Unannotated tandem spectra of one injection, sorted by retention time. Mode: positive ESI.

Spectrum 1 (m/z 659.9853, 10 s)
```text
282.8960 (30)
288.9142 (31)
325.2055 (189)
327.2157 (84)
339.1835 (353)
340.1879 (126)
341.1992 (1000)
342.2048 (150)
343.1773 (81)
343.2159 (285)
345.1650 (34)
345.2227 (45)
355.1818 (273)
355.2156 (896)
356.1857 (159)
356.2181 (336)
357.1947 (230)
358.1926 (58)
359.1729 (32)
359.2095 (107)
360.2124 (36)
361.2267 (41)
387.1769 (72)
449.1277 (30)
602.0117 (45)
```

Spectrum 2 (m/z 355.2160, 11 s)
```text
119.0605 (30)
133.0779 (30)
143.0582 (23)
180.0778 (48)
312.8905 (26)
339.1858 (28)
353.2033 (39)
355.2151 (1000)
```

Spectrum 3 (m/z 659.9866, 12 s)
```text
179.0520 (42)
194.9820 (56)
260.9925 (103)
262.9898 (44)
297.2017 (39)
316.3537 (49)
323.1885 (48)
325.2005 (169)
326.2079 (45)
327.2233 (44)
339.1819 (113)
340.1928 (56)
341.2001 (591)
342.1996 (187)
343.2150 (86)
345.2257 (49)
355.1785 (342)
355.2164 (1000)
356.1831 (176)
356.2204 (272)
357.2000 (207)
359.2157 (87)
374.1878 (51)
387.1793 (45)
455.2034 (44)
540.0039 (44)
547.0975 (47)
602.0132 (159)
619.9915 (39)
622.0225 (158)
```

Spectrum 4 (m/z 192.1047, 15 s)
```text
72.9982 (31)
75.0106 (80)
87.0133 (137)
88.9940 (113)
93.0423 (31)
102.0645 (896)
103.0104 (37)
105.0269 (72)
120.0572 (31)
130.9522 (62)
131.0479 (76)
132.0777 (224)
133.0262 (363)
142.0627 (32)
146.0781 (31)
147.0753 (44)
176.0534 (143)
177.0595 (94)
179.0695 (38)
190.0334 (225)
190.1241 (35)
192.1051 (1000)
```

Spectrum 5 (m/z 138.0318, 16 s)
```text
65.0062 (38)
66.0031 (7)
67.0217 (16)
78.0034 (179)
79.0112 (71)
80.0190 (24)
92.0213 (409)
93.0282 (166)
94.0071 (7)
94.0371 (634)
95.0398 (35)
96.0164 (94)
97.0206 (10)
97.0486 (13)
107.0460 (15)
109.0162 (14)
110.0343 (173)
111.0371 (12)
119.0104 (31)
120.0183 (13)
124.0137 (7)
125.0227 (22)
136.0151 (24)
138.0319 (1000)
```

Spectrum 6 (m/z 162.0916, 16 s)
```text
58.0328 (12)
60.9953 (13)
70.9811 (21)
83.0441 (17)
84.9985 (55)
102.0641 (224)
103.0120 (81)
103.0676 (29)
114.0262 (13)
114.0654 (45)
114.9994 (13)
116.0800 (118)
117.0885 (11)
128.0836 (28)
144.0543 (24)
160.0757 (159)
162.0912 (1000)
```

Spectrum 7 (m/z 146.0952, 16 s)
```text
58.0355 (34)
72.0135 (19)
80.9292 (31)
84.0148 (57)
84.0520 (33)
87.0140 (40)
99.9983 (21)
101.0185 (26)
119.8935 (24)
123.9902 (30)
128.0491 (57)
129.0480 (18)
137.9075 (28)
139.9432 (21)
144.0788 (367)
146.0950 (1000)
```

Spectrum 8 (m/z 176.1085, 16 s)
```text
74.9010 (68)
82.0348 (53)
84.0526 (64)
84.9997 (222)
85.0530 (73)
88.0459 (69)
88.9931 (108)
102.0279 (100)
102.0618 (131)
104.9416 (56)
106.0388 (53)
110.0328 (54)
110.8828 (51)
114.0678 (163)
117.0291 (111)
128.0845 (251)
129.0883 (73)
132.0546 (122)
135.0744 (57)
142.0610 (50)
160.0557 (47)
163.9658 (47)
174.0939 (956)
176.1082 (1000)
```

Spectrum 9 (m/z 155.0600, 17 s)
```text
68.0173 (42)
95.0328 (223)
109.0497 (1000)
110.0573 (606)
111.0640 (79)
137.0473 (76)
138.0501 (12)
155.0598 (386)
```

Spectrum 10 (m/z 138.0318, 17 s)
```text
65.0062 (60)
66.0020 (19)
66.0141 (22)
67.0224 (8)
78.0037 (191)
78.9912 (15)
79.0119 (57)
80.0201 (16)
92.0211 (466)
93.0290 (180)
94.0118 (10)
94.0371 (664)
95.0128 (14)
95.0400 (43)
96.0163 (110)
105.0189 (10)
106.0021 (13)
108.0491 (9)
109.0137 (8)
110.0095 (39)
110.0343 (124)
111.0094 (13)
111.0388 (11)
119.0095 (42)
120.0206 (8)
123.0303 (7)
124.0123 (11)
125.0232 (23)
136.0154 (32)
138.0319 (1000)
```

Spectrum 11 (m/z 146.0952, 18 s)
```text
77.0070 (38)
78.9665 (33)
80.9624 (41)
84.0135 (47)
84.0496 (50)
87.0157 (60)
89.0096 (123)
91.0254 (329)
98.9740 (31)
98.9976 (38)
100.9949 (30)
103.0273 (137)
105.0192 (41)
113.0024 (104)
115.0292 (612)
116.0321 (175)
117.0338 (449)
118.0389 (89)
119.0426 (46)
119.8923 (53)
126.0175 (52)
127.0291 (96)
128.0388 (96)
129.0192 (34)
129.0375 (35)
142.0417 (199)
143.0499 (1000)
144.0576 (909)
146.0954 (449)
```

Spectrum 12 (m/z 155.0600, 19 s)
```text
68.0184 (30)
95.0332 (202)
96.0365 (12)
109.0497 (1000)
110.0574 (734)
111.0631 (72)
128.0381 (20)
137.0478 (115)
137.9049 (12)
138.0489 (12)
155.0595 (488)
```

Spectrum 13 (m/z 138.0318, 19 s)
```text
65.0073 (40)
67.0130 (19)
78.0034 (165)
79.0103 (62)
80.0195 (35)
82.0366 (13)
92.0213 (457)
93.0284 (196)
94.0371 (397)
95.0396 (57)
96.0171 (62)
110.0099 (23)
110.0332 (160)
111.0064 (22)
111.0359 (16)
119.0100 (21)
123.0295 (14)
125.0217 (21)
136.0131 (26)
138.0319 (1000)
```

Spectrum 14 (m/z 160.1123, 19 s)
```text
91.0257 (90)
102.0650 (15)
103.0271 (45)
115.0291 (204)
116.0323 (38)
117.0442 (246)
127.0316 (60)
128.0291 (29)
132.0569 (21)
142.0417 (46)
143.0507 (481)
144.0582 (1000)
145.0421 (46)
145.0593 (56)
155.0378 (102)
158.0950 (16)
```

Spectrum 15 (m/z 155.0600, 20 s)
```text
68.0179 (42)
72.9057 (12)
95.0321 (209)
96.0390 (13)
98.0308 (11)
109.0495 (1000)
110.0573 (592)
111.0629 (77)
137.0480 (87)
142.0504 (13)
155.0598 (509)
```

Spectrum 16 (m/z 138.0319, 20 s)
```text
65.0052 (31)
67.9016 (24)
78.0039 (141)
78.9930 (24)
79.0099 (67)
80.0184 (34)
92.0222 (439)
93.0265 (199)
94.0373 (606)
95.0431 (33)
96.0160 (56)
107.0452 (29)
110.0343 (121)
118.0103 (20)
119.0086 (33)
120.0188 (32)
121.0646 (46)
123.0259 (20)
125.0225 (28)
138.0314 (1000)
```

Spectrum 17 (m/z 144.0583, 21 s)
```text
60.9570 (22)
77.0086 (38)
89.0081 (31)
90.0188 (39)
91.0261 (109)
95.0222 (24)
97.0492 (40)
103.0282 (150)
103.9829 (24)
105.0204 (35)
115.0291 (298)
116.0332 (90)
117.0329 (189)
118.0396 (53)
119.8942 (25)
121.9900 (26)
123.9907 (46)
127.0296 (102)
128.0261 (87)
129.0321 (48)
130.0317 (23)
142.0428 (141)
144.0581 (1000)
```

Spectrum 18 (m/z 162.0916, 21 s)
```text
84.9987 (74)
102.0648 (258)
103.0276 (136)
116.0782 (118)
117.0431 (237)
118.0422 (67)
127.0298 (136)
128.0319 (79)
130.0432 (59)
142.0409 (53)
143.0499 (504)
144.0583 (1000)
145.0628 (202)
146.0422 (55)
155.0356 (92)
160.0768 (182)
160.1133 (71)
162.0925 (927)
```

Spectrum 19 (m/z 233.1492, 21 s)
```text
80.9347 (39)
95.0582 (50)
99.0005 (45)
100.0487 (111)
103.0268 (116)
105.0432 (1000)
106.0495 (79)
117.0437 (95)
119.0591 (102)
133.0789 (63)
134.0725 (528)
135.0736 (51)
142.0564 (40)
144.0555 (148)
145.0795 (50)
147.0620 (46)
154.0604 (47)
155.1197 (36)
157.0750 (54)
158.0560 (49)
159.0676 (48)
160.0529 (49)
168.0436 (42)
183.0989 (36)
186.1032 (38)
189.1165 (51)
```

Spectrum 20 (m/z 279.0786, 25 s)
```text
65.0075 (18)
80.0195 (12)
81.0157 (10)
92.0213 (272)
93.0269 (25)
95.0330 (44)
107.0331 (33)
108.0179 (630)
109.0217 (35)
110.0334 (30)
122.0466 (84)
123.0538 (27)
124.0622 (1000)
125.0461 (35)
125.0656 (65)
155.9899 (522)
156.9924 (26)
157.9872 (13)
186.0145 (364)
187.0172 (17)
188.0149 (11)
196.0712 (13)
204.0261 (501)
205.0289 (41)
206.0250 (16)
213.0961 (221)
214.0992 (25)
279.0789 (130)
```

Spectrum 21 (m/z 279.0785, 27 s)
```text
65.0070 (26)
80.0198 (16)
81.0145 (16)
92.0212 (320)
93.0267 (28)
95.0322 (54)
107.0334 (34)
108.0180 (597)
109.0216 (39)
110.0332 (31)
122.0463 (78)
123.0539 (31)
124.0623 (1000)
125.0649 (69)
155.9901 (421)
156.9931 (26)
157.9860 (17)
186.0144 (319)
187.0160 (16)
196.0694 (12)
198.0765 (13)
204.0263 (449)
205.0290 (27)
206.0223 (21)
213.0969 (216)
214.0997 (21)
279.0783 (104)
```

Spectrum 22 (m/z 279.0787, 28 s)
```text
80.0211 (17)
84.9303 (16)
92.0210 (309)
93.0294 (40)
95.0321 (29)
95.0598 (14)
96.0379 (12)
102.9433 (12)
105.0393 (13)
107.0339 (23)
108.0182 (557)
109.0209 (35)
110.0331 (38)
121.0438 (13)
122.0459 (98)
123.0529 (33)
124.0620 (1000)
125.0473 (37)
125.0650 (90)
147.0953 (14)
155.9899 (429)
156.0716 (12)
156.9918 (50)
157.9905 (20)
186.0139 (295)
187.0143 (27)
188.0108 (33)
196.0699 (28)
201.1483 (14)
201.9087 (18)
204.0260 (433)
205.0287 (57)
206.0245 (14)
213.0968 (200)
214.0974 (37)
279.0789 (105)
```

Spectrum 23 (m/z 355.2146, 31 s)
```text
84.0501 (68)
98.0694 (62)
107.0597 (77)
119.0622 (44)
124.0605 (42)
125.0720 (86)
131.0614 (47)
133.0774 (49)
135.0539 (42)
135.0928 (48)
141.0690 (53)
143.0594 (58)
145.0789 (128)
149.0748 (119)
158.0821 (50)
159.0961 (64)
165.0069 (43)
165.0305 (42)
169.0761 (59)
171.0642 (44)
172.0985 (55)
175.0904 (51)
181.0811 (51)
193.1005 (61)
197.1159 (50)
205.0276 (41)
257.0677 (40)
285.0630 (42)
297.1326 (54)
353.2010 (50)
355.2147 (1000)
```

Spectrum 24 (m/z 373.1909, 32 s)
```text
105.0416 (44)
109.0431 (24)
120.9494 (24)
131.0654 (23)
133.0396 (23)
135.0941 (31)
143.0630 (25)
147.0568 (44)
157.0811 (26)
161.0735 (26)
168.0761 (23)
171.0967 (28)
175.0590 (27)
185.1130 (30)
195.0967 (33)
211.1288 (32)
227.9082 (25)
233.1372 (23)
235.0659 (24)
247.9222 (25)
249.1323 (24)
254.8571 (23)
295.9830 (25)
301.1260 (30)
325.1902 (58)
331.9447 (44)
353.1895 (23)
355.1892 (44)
355.9444 (37)
357.1940 (31)
371.1751 (90)
371.2109 (50)
373.1893 (1000)
```

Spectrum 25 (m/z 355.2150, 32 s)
```text
81.0391 (79)
95.0197 (43)
95.0589 (38)
105.0443 (48)
107.0560 (39)
119.0510 (43)
121.0758 (55)
123.0542 (40)
128.0384 (39)
130.9770 (83)
131.0636 (52)
133.0770 (64)
135.0587 (43)
145.0777 (44)
163.0952 (66)
171.0988 (39)
179.0856 (45)
203.0250 (46)
205.0685 (51)
206.0829 (51)
209.0347 (42)
301.1727 (39)
335.1732 (40)
353.1801 (67)
355.2159 (1000)
```

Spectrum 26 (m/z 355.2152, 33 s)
```text
95.0546 (60)
105.0457 (63)
107.0592 (70)
111.0517 (38)
134.0780 (37)
143.0642 (47)
145.0781 (69)
147.0551 (49)
147.0944 (96)
149.0735 (61)
162.0726 (57)
163.0858 (42)
165.0723 (69)
170.0872 (42)
173.1142 (107)
177.1107 (54)
180.0783 (37)
187.1306 (73)
192.1254 (41)
335.1864 (49)
353.1748 (64)
355.2154 (1000)
```

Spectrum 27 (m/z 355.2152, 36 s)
```text
97.0379 (71)
105.0458 (59)
107.0573 (77)
110.0790 (46)
119.0594 (55)
120.0637 (54)
125.0699 (62)
128.0396 (57)
131.0656 (54)
135.0585 (50)
135.0931 (46)
144.0604 (77)
145.0362 (46)
145.0793 (47)
157.0786 (61)
159.0594 (68)
159.0979 (63)
161.1092 (119)
171.0991 (58)
175.0950 (92)
178.0551 (50)
187.0909 (52)
193.1022 (47)
197.0717 (68)
243.0796 (48)
245.1100 (66)
355.2176 (1000)
```

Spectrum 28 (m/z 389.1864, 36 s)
```text
91.0260 (111)
93.0416 (102)
105.0433 (102)
107.0598 (113)
119.0588 (129)
131.0600 (158)
133.0753 (121)
145.0786 (101)
147.0566 (165)
160.0656 (92)
161.0365 (80)
161.0789 (70)
162.0464 (106)
163.0537 (115)
164.0607 (79)
171.0591 (112)
171.0957 (73)
175.0542 (135)
176.0622 (85)
187.0561 (70)
187.0926 (73)
191.0575 (100)
203.0859 (73)
213.1106 (94)
313.1637 (82)
332.2115 (129)
333.1560 (71)
344.2542 (70)
346.1917 (554)
357.1631 (121)
359.1773 (130)
360.2141 (81)
371.1773 (107)
372.1854 (133)
387.1697 (271)
389.1837 (1000)
```

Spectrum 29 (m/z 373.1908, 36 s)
```text
79.0251 (19)
93.0403 (19)
95.0560 (17)
99.9720 (13)
105.0421 (21)
107.0601 (17)
119.0590 (21)
121.0772 (15)
163.0550 (21)
173.0782 (19)
173.1131 (14)
183.0949 (16)
187.0899 (15)
193.0732 (15)
195.0696 (19)
247.9184 (48)
249.1434 (17)
271.1537 (18)
293.1425 (19)
301.1633 (17)
311.9302 (15)
313.9283 (21)
314.2004 (14)
325.1822 (15)
333.9354 (15)
355.1745 (28)
357.2443 (16)
371.1741 (139)
373.1903 (1000)
```

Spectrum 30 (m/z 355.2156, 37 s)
```text
91.0250 (79)
107.0573 (44)
109.0373 (38)
119.0606 (58)
133.0752 (60)
136.0580 (68)
149.0731 (173)
151.0914 (52)
155.0594 (63)
157.0843 (67)
171.0982 (45)
178.9817 (39)
184.1021 (61)
191.0832 (55)
192.9811 (50)
195.1005 (50)
197.1122 (61)
205.1166 (120)
230.1167 (56)
340.0889 (42)
353.1967 (67)
355.2143 (1000)
```

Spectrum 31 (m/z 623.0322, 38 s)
```text
269.9241 (40)
289.9315 (51)
331.9444 (104)
351.9515 (59)
393.9635 (190)
395.9615 (40)
413.9702 (132)
415.9661 (111)
455.9835 (156)
457.9796 (43)
475.9895 (192)
477.9854 (300)
540.0033 (905)
541.0069 (107)
558.0150 (300)
623.0322 (1000)
```

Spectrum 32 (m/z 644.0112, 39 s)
```text
105.0432 (56)
160.0158 (42)
307.1382 (152)
325.2048 (1000)
326.2061 (152)
327.2191 (401)
328.2237 (66)
339.1839 (328)
340.1901 (107)
341.1997 (386)
342.2034 (149)
343.1824 (49)
343.2169 (188)
357.1952 (43)
371.1682 (65)
373.1897 (56)
391.2040 (52)
414.8373 (42)
477.3800 (43)
535.0081 (46)
602.0211 (137)
603.0233 (45)
644.0088 (425)
```

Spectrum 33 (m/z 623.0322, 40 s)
```text
269.9244 (39)
287.9363 (36)
289.9316 (54)
290.9143 (40)
331.9439 (87)
351.9508 (73)
393.9629 (172)
413.9721 (125)
415.9662 (128)
455.9835 (157)
457.9772 (53)
475.9901 (175)
477.9856 (329)
478.9840 (36)
540.0043 (828)
541.0055 (91)
558.0151 (280)
559.0177 (38)
623.0319 (1000)
```

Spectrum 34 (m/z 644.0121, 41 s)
```text
325.2033 (1000)
326.1691 (43)
326.2076 (300)
327.2184 (543)
328.2213 (107)
339.1859 (470)
340.1873 (203)
341.1995 (362)
342.2024 (122)
343.1753 (50)
343.2163 (106)
371.1726 (63)
409.1254 (68)
602.0235 (115)
644.0087 (223)
```

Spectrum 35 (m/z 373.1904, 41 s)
```text
93.0409 (47)
100.9426 (40)
107.0234 (31)
121.0748 (31)
125.0702 (41)
131.0621 (31)
135.0917 (28)
145.0803 (52)
147.0596 (59)
151.0909 (31)
157.0780 (71)
159.0970 (54)
175.0537 (45)
186.0763 (34)
204.9586 (28)
229.9096 (41)
247.9158 (57)
289.9315 (30)
297.9781 (34)
306.9877 (29)
313.9354 (47)
355.1729 (49)
356.2156 (30)
371.1747 (274)
373.1904 (1000)
```

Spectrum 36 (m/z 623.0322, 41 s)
```text
269.9245 (39)
289.9298 (50)
331.9447 (88)
351.9522 (66)
353.9468 (43)
373.9570 (41)
393.9654 (183)
413.9719 (99)
415.9667 (118)
455.9832 (159)
457.9804 (43)
475.9900 (170)
477.9858 (302)
478.9864 (41)
540.0042 (811)
541.0067 (87)
558.0162 (282)
623.0322 (1000)
```

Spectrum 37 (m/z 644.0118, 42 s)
```text
291.1429 (35)
323.1705 (33)
325.2029 (1000)
326.2077 (150)
327.2197 (587)
328.2225 (125)
339.1816 (306)
340.1810 (58)
341.1996 (256)
342.2139 (34)
343.1779 (93)
343.2135 (113)
357.1960 (34)
358.2006 (43)
359.1756 (38)
455.9779 (37)
582.0203 (40)
602.0246 (118)
622.0276 (42)
644.0046 (193)
```

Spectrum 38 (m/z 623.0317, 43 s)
```text
289.9307 (69)
290.9174 (39)
329.9491 (37)
331.9444 (93)
351.9518 (60)
393.9639 (174)
413.9709 (113)
415.9662 (101)
455.9823 (153)
457.9786 (48)
475.9900 (187)
477.9848 (309)
540.0040 (799)
541.0092 (89)
558.0162 (265)
623.0315 (1000)
```

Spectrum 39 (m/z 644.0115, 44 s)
```text
214.9006 (31)
295.1432 (34)
323.1859 (36)
325.2039 (1000)
326.2058 (243)
327.1750 (35)
327.2190 (483)
328.2218 (82)
339.1836 (377)
340.1894 (79)
341.1965 (415)
341.2384 (40)
342.2026 (67)
343.1738 (31)
343.2111 (77)
347.1386 (52)
373.1895 (53)
375.1979 (32)
403.3749 (31)
602.0267 (85)
644.0110 (245)
```

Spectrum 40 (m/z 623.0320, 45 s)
```text
269.9236 (40)
287.9353 (37)
289.9317 (46)
290.9171 (40)
331.9438 (96)
333.9395 (37)
351.9510 (66)
373.9585 (40)
393.9636 (181)
413.9703 (108)
415.9657 (110)
455.9825 (169)
457.9799 (45)
475.9886 (178)
477.9850 (322)
478.9836 (44)
540.0033 (804)
541.0064 (108)
558.0156 (263)
623.0314 (1000)
```

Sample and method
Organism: Sarcophyton glaucum
Acquired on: maXis
Preparation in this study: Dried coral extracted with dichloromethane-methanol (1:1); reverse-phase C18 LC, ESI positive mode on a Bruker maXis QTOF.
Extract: dichloromethane-methanol (1:1)
Setting: marine, 5-30 m depth
Method: C18 reverse phase, ESI positive, maXis
Material: soft coral, dried
Title: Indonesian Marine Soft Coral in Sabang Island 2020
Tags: Diterpenoid, Cembrane, Sabang Island
Accession: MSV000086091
